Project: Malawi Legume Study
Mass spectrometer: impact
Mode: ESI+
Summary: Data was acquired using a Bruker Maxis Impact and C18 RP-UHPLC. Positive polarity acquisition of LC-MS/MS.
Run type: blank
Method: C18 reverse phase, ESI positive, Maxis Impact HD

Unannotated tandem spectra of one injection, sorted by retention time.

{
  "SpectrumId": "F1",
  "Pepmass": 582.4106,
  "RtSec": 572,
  "peak_mz": [578.808, 571.926, 506.251, 505.328, 399.935, 344.872, 333.212, 322.208, 293.204, 264.181, 263.956, 258.162, 233.065, 226.942, 209.055, 195.972, 184.893, 182.896, 177.100, 157.125, 151.149, 150.931, 123.081, 117.091, 99.081, 87.045, 85.105, 81.028],
  "abundance": [34, 38, 28, 37, 30, 30, 28, 43, 27, 43, 39, 51, 29, 40, 29, 30, 38, 27, 27, 59, 29, 31, 27, 36, 96, 100, 29, 36]
}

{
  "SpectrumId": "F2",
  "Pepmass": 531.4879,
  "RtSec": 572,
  "peak_mz": [531.484, 529.414, 529.369, 528.945, 486.130, 455.372, 440.984, 432.118, 402.414, 398.925, 357.876, 349.118, 345.185, 320.872, 263.960, 259.059, 249.143, 226.954, 216.924, 213.979, 190.024, 169.028, 158.965, 157.125, 147.014, 90.977, 89.062, 87.979],
  "abundance": [100, 13, 12, 7, 4, 5, 6, 5, 6, 5, 5, 5, 4, 4, 6, 4, 4, 29, 8, 8, 8, 5, 14, 7, 4, 9, 7, 7]
}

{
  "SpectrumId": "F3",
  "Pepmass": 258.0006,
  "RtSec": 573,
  "peak_mz": [256.263, 256.154, 218.128, 191.071, 191.018, 190.903, 190.152, 190.018, 171.989, 155.965, 151.105, 148.010, 120.989, 105.004, 104.010, 90.977, 87.974, 81.068],
  "abundance": [6, 8, 7, 12, 10, 26, 6, 17, 8, 7, 16, 17, 9, 24, 14, 100, 6, 10]
}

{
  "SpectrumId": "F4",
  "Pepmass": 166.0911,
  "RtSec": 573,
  "peak_mz": [151.001, 149.085, 148.087, 147.087, 126.072, 125.084, 124.167, 124.113, 124.087, 109.075, 107.061, 85.061, 84.041, 83.061, 82.048, 80.947],
  "abundance": [1, 3, 11, 2, 2, 7, 1, 2, 100, 4, 5, 2, 6, 2, 1, 1]
}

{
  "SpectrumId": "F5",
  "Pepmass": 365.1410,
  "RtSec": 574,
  "peak_mz": [365.137, 363.244, 363.201, 363.171, 335.167, 319.176, 307.149, 297.137, 289.133, 281.143, 277.184, 263.953, 261.107, 252.873, 249.112, 231.095, 231.057, 226.958, 193.084, 188.003, 158.966, 151.111, 151.068, 133.097, 90.977, 90.062, 85.027, 80.947],
  "abundance": [100, 3, 5, 4, 2, 4, 2, 3, 4, 3, 2, 3, 2, 5, 2, 3, 3, 15, 2, 3, 9, 3, 3, 2, 23, 2, 2, 3]
}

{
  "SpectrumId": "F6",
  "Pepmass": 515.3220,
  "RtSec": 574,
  "peak_mz": [515.315, 513.516, 513.470, 513.378, 512.504, 512.149, 511.889, 424.205, 423.293, 387.110, 381.152, 371.211, 370.026, 301.978, 274.909, 235.059, 233.026, 228.236, 226.952, 220.039, 218.920, 216.893, 180.045, 170.032, 142.162, 133.085, 81.029, 80.949],
  "abundance": [100, 28, 37, 59, 68, 30, 32, 26, 28, 27, 28, 26, 29, 26, 23, 26, 29, 23, 66, 24, 25, 26, 24, 29, 31, 23, 27, 28]
}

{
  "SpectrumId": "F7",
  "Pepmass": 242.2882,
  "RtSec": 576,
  "peak_mz": [242.284, 226.122, 216.122, 214.114, 213.991, 213.965, 202.903, 199.101, 195.989, 175.957, 175.081, 175.055, 162.068, 152.963, 107.965, 85.099, 80.945],
  "abundance": [100, 9, 6, 8, 8, 5, 8, 5, 11, 5, 8, 7, 6, 6, 19, 9, 6]
}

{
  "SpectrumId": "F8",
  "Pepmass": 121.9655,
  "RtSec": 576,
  "peak_mz": [121.965, 98.929],
  "abundance": [100, 5]
}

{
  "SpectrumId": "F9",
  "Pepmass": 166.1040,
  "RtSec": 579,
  "peak_mz": [151.100, 150.065, 149.088, 149.066, 148.088, 148.074, 147.889, 147.090, 139.123, 127.056, 126.078, 125.111, 125.088, 125.070, 124.087, 123.081, 119.934, 107.062, 84.044, 83.062, 81.041, 80.947],
  "abundance": [3, 4, 5, 2, 3, 1, 1, 2, 2, 3, 2, 2, 9, 6, 100, 3, 2, 4, 8, 2, 2, 2]
}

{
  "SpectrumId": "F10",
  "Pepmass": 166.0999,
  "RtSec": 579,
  "peak_mz": [166.098, 150.041, 149.078, 148.087, 135.100, 125.919, 125.089, 124.087, 124.056, 97.075, 84.049, 83.063, 81.042, 79.069],
  "abundance": [100, 1, 4, 7, 1, 2, 7, 58, 1, 1, 2, 7, 1, 2]
}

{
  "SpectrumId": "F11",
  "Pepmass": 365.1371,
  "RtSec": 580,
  "peak_mz": [365.136, 363.305, 363.169, 320.864, 320.228, 317.088, 310.161, 298.976, 254.988, 253.930, 253.878, 243.099, 233.032, 226.950, 213.975, 195.977, 176.979, 162.993, 158.966, 153.053, 148.016, 129.986, 127.019, 123.037, 90.975, 90.961, 87.979],
  "abundance": [100, 1, 4, 2, 1, 2, 1, 2, 2, 2, 2, 2, 2, 12, 2, 3, 2, 2, 9, 2, 1, 2, 2, 2, 5, 2, 2]
}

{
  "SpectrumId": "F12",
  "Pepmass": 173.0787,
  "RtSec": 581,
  "peak_mz": [173.077, 170.069, 158.071, 155.120, 130.062, 130.028, 87.975],
  "abundance": [100, 6, 5, 4, 10, 6, 7]
}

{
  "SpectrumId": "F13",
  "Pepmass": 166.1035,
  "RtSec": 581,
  "peak_mz": [150.101, 150.058, 149.090, 149.071, 125.084, 125.044, 124.088, 123.090, 109.080, 108.043, 107.059, 84.046, 83.045, 81.043, 80.946],
  "abundance": [2, 3, 2, 2, 16, 2, 100, 2, 2, 2, 7, 2, 4, 6, 2]
}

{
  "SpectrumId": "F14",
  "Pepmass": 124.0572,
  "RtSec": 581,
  "peak_mz": [84.044, 83.061],
  "abundance": [42, 100]
}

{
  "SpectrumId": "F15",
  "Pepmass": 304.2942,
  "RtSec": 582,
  "peak_mz": [302.306, 297.826, 275.974, 264.215, 262.855, 258.996, 258.286, 258.008, 256.997, 219.135, 212.231, 191.012, 190.022, 188.040, 183.090, 172.001, 171.019, 170.031, 169.034, 168.106, 155.945, 151.010, 134.988, 132.985, 92.981, 91.053, 82.946, 80.052],
  "abundance": [23, 15, 20, 19, 14, 32, 16, 29, 24, 14, 23, 51, 100, 20, 15, 22, 16, 40, 51, 16, 18, 30, 14, 28, 26, 14, 14, 17]
}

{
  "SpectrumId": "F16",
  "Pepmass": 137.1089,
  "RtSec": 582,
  "peak_mz": [137.107, 116.971, 109.074, 97.075, 79.058],
  "abundance": [100, 6, 8, 7, 14]
}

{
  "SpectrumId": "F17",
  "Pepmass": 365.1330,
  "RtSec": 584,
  "peak_mz": [365.136, 363.258, 324.200, 310.754, 306.008, 298.974, 296.990, 268.229, 252.879, 251.983, 250.000, 235.135, 226.949, 210.888, 207.139, 201.113, 191.057, 184.887, 179.069, 165.062, 162.982, 158.964, 148.044, 137.018, 133.073, 132.991, 124.085, 90.976],
  "abundance": [100, 5, 3, 4, 4, 3, 6, 3, 4, 3, 3, 3, 23, 3, 3, 3, 5, 7, 7, 4, 3, 11, 3, 4, 3, 4, 5, 17]
}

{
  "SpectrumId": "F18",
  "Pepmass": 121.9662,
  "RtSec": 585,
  "peak_mz": [121.966, 120.071, 107.079, 79.056],
  "abundance": [100, 5, 11, 7]
}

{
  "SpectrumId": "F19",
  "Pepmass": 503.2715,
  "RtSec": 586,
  "peak_mz": [501.356, 501.181, 500.301, 495.328, 451.163, 435.278, 385.164, 347.092, 339.043, 320.867, 319.168, 312.979, 304.157, 298.983, 234.021, 233.022, 232.999, 226.945, 190.021, 184.888, 177.087, 173.037, 160.968, 123.044, 113.065, 104.006, 101.075, 90.976],
  "abundance": [100, 42, 33, 33, 28, 33, 28, 28, 33, 30, 35, 42, 37, 57, 45, 49, 30, 27, 36, 38, 55, 28, 31, 29, 28, 59, 40, 55]
}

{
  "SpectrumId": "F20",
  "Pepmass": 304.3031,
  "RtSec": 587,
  "peak_mz": [304.300, 302.304, 302.226, 302.162, 285.130, 263.094, 258.992, 258.008, 246.066, 225.120, 218.920, 212.247, 193.087, 192.034, 191.015, 190.017, 170.034, 168.039, 163.106, 155.969, 153.004, 151.006, 147.013, 122.016, 104.006, 92.055, 91.057, 90.978],
  "abundance": [100, 13, 10, 10, 9, 13, 7, 12, 7, 9, 12, 20, 10, 8, 17, 20, 12, 34, 7, 19, 7, 11, 19, 13, 8, 12, 7, 7]
}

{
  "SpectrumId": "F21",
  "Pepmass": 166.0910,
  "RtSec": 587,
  "peak_mz": [150.081, 149.090, 149.063, 148.088, 125.993, 125.090, 125.072, 124.110, 124.087, 124.053, 123.077, 122.096, 107.060, 97.074, 95.006, 85.039, 84.045],
  "abundance": [3, 2, 2, 10, 1, 19, 11, 2, 100, 2, 2, 2, 5, 2, 2, 2, 3]
}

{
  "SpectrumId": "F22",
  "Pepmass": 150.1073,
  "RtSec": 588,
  "peak_mz": [140.065, 134.067, 133.074, 123.091, 111.060, 110.084, 110.041, 91.054, 90.975, 80.947],
  "abundance": [40, 32, 86, 42, 36, 42, 68, 56, 42, 100]
}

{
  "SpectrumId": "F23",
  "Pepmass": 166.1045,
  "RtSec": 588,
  "peak_mz": [152.093, 148.087, 138.105, 126.077, 125.076, 124.086, 124.050, 123.093, 107.058, 84.046, 81.041],
  "abundance": [2, 8, 2, 2, 10, 100, 3, 5, 2, 8, 3]
}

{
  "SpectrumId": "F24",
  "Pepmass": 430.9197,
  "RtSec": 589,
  "peak_mz": [429.286, 429.212, 428.302, 412.276, 371.139, 366.162, 365.136, 362.899, 362.159, 349.027, 295.892, 293.139, 263.961, 263.007, 237.025, 235.960, 229.918, 227.957, 226.952, 223.147, 223.092, 195.973, 185.980, 184.879, 161.015, 158.967, 141.164, 90.976],
  "abundance": [38, 13, 18, 8, 7, 10, 8, 7, 7, 12, 12, 9, 8, 8, 8, 7, 7, 10, 100, 9, 7, 14, 7, 8, 7, 22, 10, 15]
}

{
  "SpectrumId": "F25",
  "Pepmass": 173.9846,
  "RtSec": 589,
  "peak_mz": [119.059, 93.055, 87.972],
  "abundance": [100, 70, 83]
}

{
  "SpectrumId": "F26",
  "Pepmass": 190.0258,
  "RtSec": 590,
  "peak_mz": [190.027, 174.071, 173.066, 161.114, 148.087, 148.009, 147.091, 147.048, 147.017, 134.085, 130.031, 129.021, 127.005, 122.017, 111.045, 108.056, 105.003, 104.008, 87.975, 83.063],
  "abundance": [10, 5, 10, 9, 7, 9, 6, 6, 17, 5, 10, 8, 9, 15, 7, 5, 36, 100, 56, 7]
}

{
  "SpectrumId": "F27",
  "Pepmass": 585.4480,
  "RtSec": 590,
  "peak_mz": [585.451, 583.891, 583.394, 583.264, 582.899, 582.863, 582.444, 582.374, 565.382, 551.631, 517.163, 496.909, 399.933, 382.968, 368.941, 367.923, 321.912, 263.956, 253.931, 226.951, 223.957, 213.978, 187.999, 178.100, 170.031, 148.055, 90.977, 81.028],
  "abundance": [29, 52, 100, 9, 18, 26, 8, 65, 8, 11, 8, 9, 8, 11, 9, 9, 11, 26, 7, 7, 9, 12, 7, 7, 13, 7, 9, 7]
}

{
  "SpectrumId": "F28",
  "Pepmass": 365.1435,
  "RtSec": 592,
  "peak_mz": [363.246, 363.187, 335.193, 322.074, 293.138, 281.109, 249.136, 238.113, 226.947, 220.044, 215.037, 209.080, 195.970, 181.129, 179.102, 173.993, 170.030, 162.045, 158.964, 149.023, 148.084, 140.068, 133.081, 128.954, 126.033, 90.978, 87.043, 82.946],
  "abundance": [15, 24, 14, 15, 14, 15, 14, 15, 100, 15, 12, 20, 26, 15, 15, 16, 12, 12, 90, 15, 14, 12, 14, 12, 12, 56, 15, 14]
}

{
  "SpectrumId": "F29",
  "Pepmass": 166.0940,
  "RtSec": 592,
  "peak_mz": [166.098, 164.156, 148.089, 147.098, 138.088, 135.060, 126.068, 125.082, 124.086, 124.043, 123.087, 108.076, 108.004, 84.066, 84.043, 83.061],
  "abundance": [100, 1, 9, 2, 2, 2, 2, 10, 97, 1, 2, 2, 2, 2, 5, 4]
}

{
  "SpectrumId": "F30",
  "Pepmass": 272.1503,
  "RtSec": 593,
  "peak_mz": [272.152, 270.325, 270.281, 256.256, 232.145, 231.123, 230.141, 227.124, 210.971, 205.043, 205.022, 203.034, 191.126, 188.083, 187.107, 185.069, 172.094, 148.109, 148.087, 135.003, 134.053, 124.089, 107.968, 80.949],
  "abundance": [49, 7, 23, 10, 6, 12, 100, 5, 8, 7, 5, 6, 9, 5, 5, 10, 9, 8, 31, 28, 5, 12, 8, 6]
}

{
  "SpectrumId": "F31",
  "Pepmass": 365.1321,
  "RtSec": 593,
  "peak_mz": [365.136, 363.271, 363.182, 363.109, 349.197, 322.942, 298.119, 252.885, 244.103, 243.097, 237.092, 234.972, 226.952, 224.122, 219.077, 204.140, 184.886, 181.087, 175.032, 162.995, 159.963, 158.964, 138.067, 137.053, 135.003, 108.986, 90.976, 87.979],
  "abundance": [100, 2, 3, 3, 2, 2, 2, 2, 2, 2, 3, 2, 16, 2, 2, 2, 2, 4, 3, 5, 2, 16, 2, 2, 2, 2, 15, 3]
}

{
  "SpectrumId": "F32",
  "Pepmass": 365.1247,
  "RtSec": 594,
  "peak_mz": [363.249, 363.181, 345.964, 323.960, 309.131, 305.320, 305.148, 298.973, 296.894, 295.889, 244.962, 231.061, 230.011, 229.087, 227.955, 227.869, 227.040, 226.951, 226.042, 195.971, 195.013, 181.080, 178.091, 170.026, 162.998, 158.966, 123.044, 90.976],
  "abundance": [17, 27, 12, 11, 11, 14, 11, 10, 10, 10, 10, 10, 13, 11, 9, 15, 10, 100, 11, 10, 10, 12, 12, 11, 9, 86, 13, 77]
}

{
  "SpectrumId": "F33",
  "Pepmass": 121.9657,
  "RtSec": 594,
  "peak_mz": [121.966, 98.949, 83.061],
  "abundance": [100, 7, 4]
}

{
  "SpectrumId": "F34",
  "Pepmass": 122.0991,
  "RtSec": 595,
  "peak_mz": [122.096, 122.074, 121.966, 121.932],
  "abundance": [51, 13, 100, 3]
}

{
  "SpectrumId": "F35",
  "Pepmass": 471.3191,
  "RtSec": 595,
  "peak_mz": [469.389, 469.277, 468.466, 451.327, 438.410, 411.202, 343.234, 337.102, 326.136, 315.912, 295.892, 291.857, 283.266, 265.024, 262.228, 258.883, 233.025, 209.917, 206.894, 192.014, 184.052, 177.108, 147.007, 135.004, 132.988, 121.057, 104.009, 87.977],
  "abundance": [70, 64, 45, 30, 31, 47, 59, 100, 34, 31, 77, 34, 30, 30, 33, 33, 89, 52, 38, 33, 30, 28, 33, 38, 64, 36, 53, 47]
}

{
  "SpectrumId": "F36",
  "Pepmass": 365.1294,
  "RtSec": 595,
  "peak_mz": [363.219, 363.177, 363.131, 306.145, 299.126, 299.032, 299.007, 298.973, 296.114, 295.150, 277.118, 243.106, 230.981, 228.983, 227.954, 226.950, 220.095, 209.080, 170.028, 162.995, 162.050, 158.962, 151.097, 148.010, 132.982, 131.011, 90.976, 82.938],
  "abundance": [11, 10, 6, 6, 6, 8, 10, 11, 6, 7, 7, 13, 7, 7, 10, 61, 6, 7, 7, 9, 7, 100, 8, 7, 8, 7, 54, 6]
}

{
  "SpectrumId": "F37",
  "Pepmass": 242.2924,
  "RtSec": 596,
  "peak_mz": [226.187, 226.094, 217.002, 214.138, 199.094, 197.992, 195.976, 188.126, 184.991, 184.883, 175.955, 173.985, 158.087, 107.967, 95.045, 90.976, 85.101],
  "abundance": [44, 39, 28, 29, 22, 56, 74, 28, 22, 24, 64, 40, 31, 100, 28, 38, 81]
}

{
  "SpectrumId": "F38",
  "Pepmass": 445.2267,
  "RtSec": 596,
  "peak_mz": [443.334, 443.233, 442.246, 400.245, 399.230, 391.273, 389.166, 335.191, 331.952, 309.130, 287.094, 273.080, 263.966, 258.954, 233.031, 231.985, 226.953, 221.108, 213.987, 207.082, 205.086, 195.971, 195.066, 175.037, 171.100, 147.021, 107.967, 80.947],
  "abundance": [100, 7, 11, 11, 27, 7, 13, 7, 17, 8, 8, 7, 9, 8, 17, 7, 20, 8, 12, 8, 7, 19, 7, 7, 8, 7, 9, 13]
}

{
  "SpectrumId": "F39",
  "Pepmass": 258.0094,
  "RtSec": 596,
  "peak_mz": [256.261, 256.138, 215.104, 200.975, 200.090, 199.108, 199.057, 190.912, 190.020, 189.149, 183.100, 173.091, 171.999, 148.010, 147.002, 135.065, 120.053, 119.063, 104.014, 90.976, 87.976],
  "abundance": [9, 9, 6, 12, 12, 11, 7, 8, 32, 9, 7, 6, 6, 37, 9, 8, 6, 12, 12, 100, 53]
}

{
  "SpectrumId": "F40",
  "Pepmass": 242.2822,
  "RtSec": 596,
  "peak_mz": [242.286, 202.113, 201.122, 196.084, 195.973, 195.938, 191.122, 187.097, 175.967, 174.051, 162.095, 162.066, 114.130, 90.976, 86.101, 85.101],
  "abundance": [100, 4, 4, 4, 4, 4, 4, 3, 4, 4, 3, 4, 6, 12, 4, 8]
}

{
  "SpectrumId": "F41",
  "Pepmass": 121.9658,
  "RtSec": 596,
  "peak_mz": [121.966, 83.063, 80.931, 78.099],
  "abundance": [100, 6, 4, 8]
}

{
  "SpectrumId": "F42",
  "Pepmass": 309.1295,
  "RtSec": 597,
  "peak_mz": [309.130, 307.219, 307.187, 291.222, 291.169, 288.019, 270.282, 270.064, 267.042, 266.134, 253.280, 253.148, 252.013, 251.090, 247.037, 242.925, 236.116, 213.984, 195.971, 174.020, 162.995, 161.094, 153.074, 145.036, 142.944, 132.990, 104.007, 89.993],
  "abundance": [100, 5, 6, 4, 4, 6, 15, 5, 3, 5, 4, 9, 3, 3, 4, 6, 4, 12, 14, 7, 6, 5, 6, 4, 4, 4, 5, 5]
}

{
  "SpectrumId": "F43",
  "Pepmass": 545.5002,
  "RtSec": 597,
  "peak_mz": [545.501, 543.474, 543.268, 529.368, 501.986, 476.058, 457.298, 453.868, 437.003, 337.104, 332.991, 331.960, 317.877, 295.898, 293.892, 267.133, 256.293, 242.985, 235.961, 234.015, 226.947, 216.988, 216.929, 202.990, 198.025, 170.037, 169.048, 101.072],
  "abundance": [100, 8, 6, 5, 6, 5, 6, 5, 5, 8, 6, 5, 6, 6, 9, 5, 6, 5, 7, 5, 10, 5, 8, 5, 6, 8, 5, 5]
}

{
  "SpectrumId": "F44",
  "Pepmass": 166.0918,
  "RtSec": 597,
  "peak_mz": [151.017, 150.096, 149.081, 148.086, 148.058, 147.091, 139.120, 139.088, 126.088, 125.081, 124.087, 124.049, 123.092, 108.006, 107.064, 95.061, 84.042, 83.061, 82.044],
  "abundance": [1, 1, 3, 4, 1, 2, 3, 1, 3, 10, 100, 2, 3, 2, 2, 2, 2, 3, 1]
}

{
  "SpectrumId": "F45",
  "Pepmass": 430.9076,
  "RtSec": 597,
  "peak_mz": [429.283, 429.175, 428.306, 413.239, 399.947, 362.924, 339.955, 322.020, 318.989, 308.173, 297.003, 295.093, 294.941, 285.108, 257.956, 251.952, 228.949, 227.953, 226.953, 217.966, 192.993, 176.952, 169.046, 159.038, 158.964, 141.017, 95.091, 90.977],
  "abundance": [82, 18, 46, 7, 11, 9, 7, 7, 8, 8, 7, 10, 22, 10, 8, 9, 7, 8, 100, 7, 9, 9, 10, 7, 57, 8, 8, 22]
}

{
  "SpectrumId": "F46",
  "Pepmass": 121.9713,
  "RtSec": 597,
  "peak_mz": [105.070, 96.923],
  "abundance": [56, 100]
}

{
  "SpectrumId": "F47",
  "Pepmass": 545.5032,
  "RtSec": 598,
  "peak_mz": [545.503, 512.521, 500.962, 496.875, 489.274, 485.300, 480.274, 434.148, 431.882, 411.207, 339.102, 324.919, 317.091, 308.123, 300.156, 260.973, 243.946, 235.962, 226.954, 215.065, 177.071, 173.076, 170.962, 157.036, 152.967, 147.018, 124.088, 90.979],
  "abundance": [100, 6, 6, 6, 5, 5, 7, 5, 7, 8, 6, 6, 6, 7, 5, 6, 10, 9, 8, 6, 6, 6, 5, 8, 5, 9, 5, 9]
}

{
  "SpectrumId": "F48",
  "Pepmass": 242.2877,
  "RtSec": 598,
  "peak_mz": [227.105, 224.988, 213.966, 185.100, 175.033, 173.994, 173.021, 162.098, 158.099, 136.084, 122.016, 107.958, 85.102],
  "abundance": [25, 42, 31, 39, 22, 100, 23, 25, 28, 34, 22, 42, 29]
}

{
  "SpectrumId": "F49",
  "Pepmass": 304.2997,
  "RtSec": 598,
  "peak_mz": [304.300, 302.312, 302.288, 302.176, 264.153, 262.201, 258.007, 235.913, 212.230, 201.048, 192.041, 191.013, 190.017, 189.027, 177.018, 170.068, 170.029, 169.029, 168.033, 155.968, 152.003, 151.012, 148.010, 147.014, 91.054, 87.978, 80.049],
  "abundance": [100, 5, 4, 7, 4, 5, 13, 6, 7, 7, 7, 7, 27, 5, 7, 6, 13, 4, 13, 10, 9, 5, 5, 9, 8, 5, 5]
}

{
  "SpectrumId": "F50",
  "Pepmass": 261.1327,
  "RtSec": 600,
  "peak_mz": [261.129, 235.949, 220.144, 217.087, 204.022, 202.102, 192.072, 175.107, 166.102, 164.119, 158.961, 156.090, 126.024, 123.938, 90.978],
  "abundance": [100, 5, 4, 5, 3, 5, 2, 4, 3, 3, 6, 3, 24, 2, 5]
}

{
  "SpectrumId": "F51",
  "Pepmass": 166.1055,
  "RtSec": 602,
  "peak_mz": [151.010, 150.070, 149.111, 149.071, 148.087, 137.035, 125.089, 125.068, 124.087, 124.050, 123.091, 123.014, 115.861, 109.001, 107.061, 85.041, 84.044],
  "abundance": [2, 2, 2, 3, 9, 3, 16, 5, 100, 1, 2, 2, 4, 2, 2, 4, 12]
}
